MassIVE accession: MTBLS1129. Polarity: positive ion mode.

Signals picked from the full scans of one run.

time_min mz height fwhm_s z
2.91 256.951 3.1e3 4 -
2.91 520.332 1.1e4 2 -
2.91 260.925 2.2e3 6 -
2.91 394.860 2.0e3 30 -
2.92 236.073 3.1e3 7 -
2.92 249.918 2.8e3 6 -
2.92 423.255 2.6e3 2 2
2.92 258.133 2.5e3 2 -
2.92 299.893 2.1e3 14 -
2.92 301.076 2.9e3 34 -
2.92 699.402 1.9e3 3 1
2.93 195.961 2.8e3 11 -
2.93 572.811 2.3e3 2 -
2.93 627.671 1.9e3 3 -
2.93 304.211 1.1e4 2 1
2.93 471.258 3.5e3 2 -
2.93 471.007 3.2e3 3 2
2.94 245.914 3.1e3 14 -
2.94 483.763 1.9e3 2 2
2.94 532.617 2.9e3 3 3
2.95 515.954 3.2e3 2 3
2.95 400.237 2.6e3 3 3
2.95 402.889 1.9e3 4 -
2.95 671.810 3.1e3 3 1
2.95 241.995 2.9e3 3 -
2.95 448.877 2.7e3 3 -
2.96 448.211 7.5e3 3 3
2.96 236.995 3.4e3 5 -
2.96 204.888 2.4e3 96 -
2.96 599.849 2.0e3 3 2
2.96 282.903 4.3e3 8 1
2.96 145.004 2.7e3 4 -
2.97 229.942 2.0e3 29 -
2.97 564.358 7.2e3 2 1
2.97 129.978 3.8e3 104 -
2.97 569.313 3.2e3 2 -
2.98 276.126 5.9e3 2 -
2.98 531.736 3.2e3 2 -
2.98 260.925 2.3e3 7 -
2.98 705.849 2.1e3 2 -
2.99 459.478 5.3e3 2 -
2.99 271.164 2.7e3 2 -
2.99 258.979 2.0e3 8 -
3.00 459.230 4.5e3 2 2
3.00 437.252 3.0e3 3 2
3.00 611.967 2.7e3 3 3
3.00 258.130 2.5e3 4 -
3.00 272.933 1.1e4 54 -
3.00 219.150 5.3e3 3 -
3.00 241.130 4.9e3 3 -
3.00 183.185 3.5e3 3 -
3.01 118.122 8.1e3 73 1
3.01 473.406 1.9e3 2 -
3.02 231.907 8.4e3 96 -
3.02 88.022 6.6e3 1 -
3.02 280.096 6.1e3 2 -
3.02 100.113 5.2e3 1 -
3.02 216.950 3.5e3 90 -
3.02 275.983 3.3e3 6 -
3.02 77.037 3.0e3 1 -
3.02 225.196 2.6e3 2 -
3.02 361.867 2.3e3 4 -
3.02 149.952 2.3e3 2 -
3.02 237.206 5.1e3 3 2
3.02 282.907 4.2e3 5 -
3.02 266.210 3.9e3 2 -
3.02 236.070 3.2e3 25 -
3.03 173.929 3.3e3 223 -
3.03 608.385 4.6e3 2 1
3.03 783.852 4.4e3 3 2
3.03 535.558 2.1e3 3 -
3.04 195.961 2.5e3 9 -
3.04 176.553 4.0e3 179 -
3.04 547.772 3.5e3 3 2
3.04 553.952 3.1e3 3 3
3.05 274.137 2.8e3 2 -
3.05 289.926 2.8e3 20 -
3.05 271.913 3.6e3 10 -
3.05 263.928 2.0e3 4 -
3.06 520.265 4.0e3 3 3
3.06 344.873 3.8e3 2 -
3.06 524.940 3.4e3 2 3
3.06 256.954 3.4e3 3 -
3.06 498.803 3.1e3 3 2
3.06 472.274 2.5e3 4 3
3.08 502.776 2.7e3 3 2
3.08 551.895 1.9e3 3 -
3.08 505.765 4.0e3 2 2
3.08 167.548 3.7e3 90 -
3.08 481.236 3.3e3 3 3
3.08 689.112 2.3e3 3 -
3.08 551.696 2.1e3 3 -
3.09 556.987 6.9e3 3 3
3.09 491.257 6.5e3 2 3
3.09 652.412 3.0e3 2 -
3.09 736.380 2.9e3 3 2
3.09 834.977 1.9e3 2 2
3.10 557.322 6.1e3 3 -
3.10 326.067 3.0e3 3 -
3.11 539.299 3.2e3 3 3
